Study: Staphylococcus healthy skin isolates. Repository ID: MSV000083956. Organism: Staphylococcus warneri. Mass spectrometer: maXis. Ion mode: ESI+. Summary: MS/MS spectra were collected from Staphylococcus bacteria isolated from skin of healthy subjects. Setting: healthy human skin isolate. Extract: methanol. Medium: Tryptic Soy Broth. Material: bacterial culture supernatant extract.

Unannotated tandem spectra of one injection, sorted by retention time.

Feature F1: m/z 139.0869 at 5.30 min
Product m/z	relative abundance (%)
139.0844	100
109.0777	28
110.0837	15
121.0374	13
109.0594	11

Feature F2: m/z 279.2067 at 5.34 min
Product m/z	relative abundance (%)
279.2048	100
247.1768	18
233.1265	7
248.1815	6
277.2075	6
91.0500	5
219.1808	4

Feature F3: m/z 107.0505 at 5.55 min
Product m/z	relative abundance (%)
107.0486	100
106.0775	14

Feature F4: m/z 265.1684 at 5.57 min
Product m/z	relative abundance (%)
159.0774	100
187.1087	82
242.0288	79
253.0356	60
191.1589	47
80.9079	23

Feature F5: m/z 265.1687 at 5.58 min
Product m/z	relative abundance (%)
265.1696	100
177.0000	13
123.0963	10
143.0851	9
249.1884	5

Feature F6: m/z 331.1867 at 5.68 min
Product m/z	relative abundance (%)
331.1833	100
201.1084	11
230.8894	11
199.1110	10
276.1244	10
277.1591	10
307.0522	8
161.0892	8
233.1396	8
121.1057	7
277.1132	6
245.0949	5
260.1427	2

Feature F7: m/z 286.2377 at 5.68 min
Product m/z	relative abundance (%)
132.1032	100
133.1079	46
86.0983	46
240.2261	22
269.2031	18
246.1212	13
251.1388	12
137.1220	11
239.7849	10
239.1385	8
240.2660	5

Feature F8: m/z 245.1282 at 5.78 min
Product m/z	relative abundance (%)
245.1311	100
181.0936	25
121.0882	9
216.0366	4

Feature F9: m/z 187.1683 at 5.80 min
Product m/z	relative abundance (%)
187.1707	100
169.1649	23

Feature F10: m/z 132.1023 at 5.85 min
Product m/z	relative abundance (%)
132.1017	100
86.0956	14

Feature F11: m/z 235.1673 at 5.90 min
Product m/z	relative abundance (%)
229.9675	100
224.1922	98
179.1085	84
187.9562	81
147.9226	48

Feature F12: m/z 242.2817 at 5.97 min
Product m/z	relative abundance (%)
181.1239	100
226.1308	100
162.0897	92
